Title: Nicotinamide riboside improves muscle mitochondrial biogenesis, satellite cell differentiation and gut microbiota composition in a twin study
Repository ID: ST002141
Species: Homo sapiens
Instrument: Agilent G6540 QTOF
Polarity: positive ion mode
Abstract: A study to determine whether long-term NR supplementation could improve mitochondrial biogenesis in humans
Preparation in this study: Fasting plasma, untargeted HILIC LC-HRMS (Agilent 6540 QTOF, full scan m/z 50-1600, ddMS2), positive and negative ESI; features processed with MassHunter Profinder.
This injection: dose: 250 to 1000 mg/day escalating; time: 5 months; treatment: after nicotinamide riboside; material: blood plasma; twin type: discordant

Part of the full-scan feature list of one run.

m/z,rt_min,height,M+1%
270.959,5.03,1.0e3,-
370.957,5.03,6.1e2,-
638.352,5.03,5.5e2,-
272.234,5.03,5.0e2,-
139.049,5.03,4.1e2,-
438.379,5.04,2.3e3,-
460.970,5.04,7.8e2,-
365.345,5.04,3.9e2,-
783.031,5.05,2.2e3,-
259.005,5.05,2.1e3,-
178.086,5.05,1.9e3,-
280.988,5.05,1.9e3,-
526.431,5.05,1.9e3,-
761.047,5.05,1.8e3,-
241.155,5.05,1.5e3,-
618.384,5.05,8.3e2,-
234.982,5.05,7.5e2,-
326.993,5.05,6.9e2,-
424.993,5.05,4.7e2,-
217.107,5.05,4.4e2,-
541.452,5.05,4.3e2,-
382.379,5.06,1.1e3,-
348.974,5.06,1.1e3,-
168.123,5.06,9.3e2,-
256.177,5.06,4.6e2,-
395.357,5.07,7.1e2,-
538.982,5.07,6.0e2,-
193.141,5.07,5.7e2,-
923.020,5.07,4.4e2,-
351.329,5.07,3.9e2,-
482.405,5.08,2.2e3,-
413.267,5.08,1.1e3,-
158.068,5.08,1.0e3,-
614.484,5.08,1.0e3,-
584.473,5.08,6.6e2,-
435.322,5.08,5.6e2,-
109.076,5.08,4.8e2,-
242.156,5.08,4.6e2,-
244.192,5.08,4.5e2,-
311.315,5.08,4.0e2,-
198.098,5.08,4.0e2,-
180.049,5.09,1.7e3,-
122.055,5.09,6.5e2,-
378.326,5.09,4.4e2,-
115.087,5.09,4.1e2,-
152.099,5.09,4.0e2,-
360.323,5.10,8.7e2,-
204.122,5.10,4.7e2,-
537.535,5.10,4.7e2,-
204.135,5.10,4.5e2,-
123.085,5.11,9.7e2,-
391.284,5.11,9.1e2,-
364.341,5.11,9.0e2,-
225.132,5.11,8.2e2,-
114.055,5.11,6.2e2,-
251.185,5.11,6.0e2,-
242.223,5.11,6.0e2,-
265.116,5.11,4.9e2,-
156.113,5.11,4.7e2,-
352.899,5.11,4.7e2,-
316.321,5.11,4.6e2,-
150.111,5.11,3.9e2,-
55.054,5.12,1.3e3,-
682.379,5.12,9.4e2,-
298.027,5.12,6.9e2,-
174.120,5.12,5.5e2,-
237.234,5.12,4.9e2,-
200.069,5.13,1.1e3,-
192.061,5.13,6.1e2,-
664.456,5.13,4.7e2,-
228.022,5.14,1.2e3,-
103.039,5.14,9.0e2,-
501.196,5.14,5.9e2,-
363.997,5.14,5.0e2,-
281.196,5.14,4.1e2,-
296.008,5.15,2.2e3,-
430.161,5.15,1.6e3,-
359.125,5.15,1.3e3,36
60.081,5.15,1.2e3,-
355.037,5.15,5.4e2,-
513.418,5.15,5.3e2,-
135.043,5.15,4.9e2,-
334.138,5.15,4.5e2,-
224.095,5.15,4.1e2,-
154.027,5.16,1.3e3,-
213.195,5.17,4.4e2,-
226.190,5.17,4.2e2,-
350.326,5.18,1.3e3,-
215.137,5.18,5.5e2,-
707.488,5.18,4.5e2,-
146.081,5.19,2.4e3,-
556.441,5.19,1.1e3,-
136.043,5.19,8.6e2,-
119.016,5.19,8.3e2,-
243.287,5.19,4.1e2,-
171.149,5.19,4.0e2,-
198.159,5.20,7.7e2,-
435.320,5.20,6.9e2,-
204.128,5.20,4.9e2,-
363.308,5.20,3.9e2,-
239.149,5.21,9.2e2,-
382.377,5.21,8.2e2,-
336.310,5.21,7.7e2,-
409.370,5.21,5.5e2,-
212.174,5.21,4.2e2,-
173.079,5.22,1.4e3,-
380.337,5.22,1.2e3,40
469.393,5.22,6.1e2,-
663.453,5.22,6.1e2,-
193.141,5.22,6.0e2,-
59.060,5.22,5.3e2,-
450.322,5.22,4.7e2,-
428.336,5.22,4.1e2,-
384.346,5.23,7.0e2,-
223.154,5.23,6.6e2,-
209.137,5.23,6.5e2,-
450.317,5.25,4.7e2,-
337.143,5.25,4.3e2,-
156.947,5.25,4.0e2,-
140.068,5.27,1.9e3,-
142.096,5.27,6.2e2,-
395.352,5.27,5.7e2,-
114.055,5.27,5.4e2,-
685.433,5.28,1.0e3,-
210.161,5.28,5.7e2,-
406.329,5.29,8.8e2,-
386.119,5.29,7.3e2,-
220.031,5.30,9.0e2,-
79.990,5.30,8.7e2,-
376.302,5.30,6.0e2,-
145.097,5.30,5.7e2,-
497.422,5.30,5.7e2,-
145.985,5.30,4.3e2,-
364.340,5.31,9.8e2,-
193.144,5.31,5.2e2,-
276.193,5.31,4.9e2,-
288.290,5.32,1.5e3,-
295.211,5.32,6.3e2,-
457.162,5.32,4.4e2,-
359.124,5.33,1.9e3,-
416.147,5.33,1.2e3,-
599.231,5.33,6.7e2,-
446.135,5.33,6.4e2,-
90.935,5.33,4.7e2,-
123.044,5.34,2.3e3,-
147.044,5.34,9.0e2,-
377.324,5.34,7.8e2,-
414.268,5.34,7.1e2,-
528.195,5.34,6.0e2,-
204.124,5.34,4.9e2,-
415.053,5.34,4.2e2,-
333.300,5.34,4.0e2,-
599.234,5.35,8.8e2,-
237.169,5.35,7.7e2,-
119.049,5.35,6.4e2,-
251.184,5.35,5.4e2,-
141.067,5.35,4.6e2,-
196.127,5.35,4.6e2,-
266.172,5.36,1.1e3,-
472.171,5.36,6.0e2,-
251.180,5.36,5.9e2,-
300.199,5.36,4.5e2,-
469.388,5.36,4.1e2,-
82.944,5.37,6.7e2,-
128.081,5.37,5.9e2,-
288.087,5.37,5.6e2,-
265.116,5.37,4.8e2,-
394.163,5.37,4.2e2,-
222.113,5.38,1.1e3,-
199.125,5.38,8.7e2,-
237.233,5.38,6.1e2,-
211.146,5.38,5.2e2,-
587.545,5.38,4.8e2,-
569.379,5.38,4.6e2,-
361.326,5.39,2.3e3,21
386.124,5.39,1.3e3,-
244.079,5.39,6.3e2,-
364.343,5.39,6.1e2,-
166.121,5.39,4.6e2,-
243.286,5.39,4.3e2,-
157.097,5.40,9.0e2,-
163.060,5.40,7.9e2,-
155.082,5.40,6.6e2,-
358.306,5.40,4.4e2,-
195.185,5.40,4.4e2,-
322.285,5.40,3.8e2,-
559.517,5.41,5.1e2,-
212.147,5.42,8.9e2,-
143.081,5.42,6.5e2,-
390.106,5.42,6.4e2,-
407.078,5.42,5.2e2,-
367.141,5.43,1.2e3,-
208.136,5.43,5.4e2,-
336.313,5.43,5.4e2,-
133.077,5.43,4.8e2,-
56.049,5.44,1.6e3,-
105.074,5.45,9.1e2,-
686.434,5.45,5.8e2,-
188.103,5.47,1.1e3,-
376.300,5.47,7.4e2,-
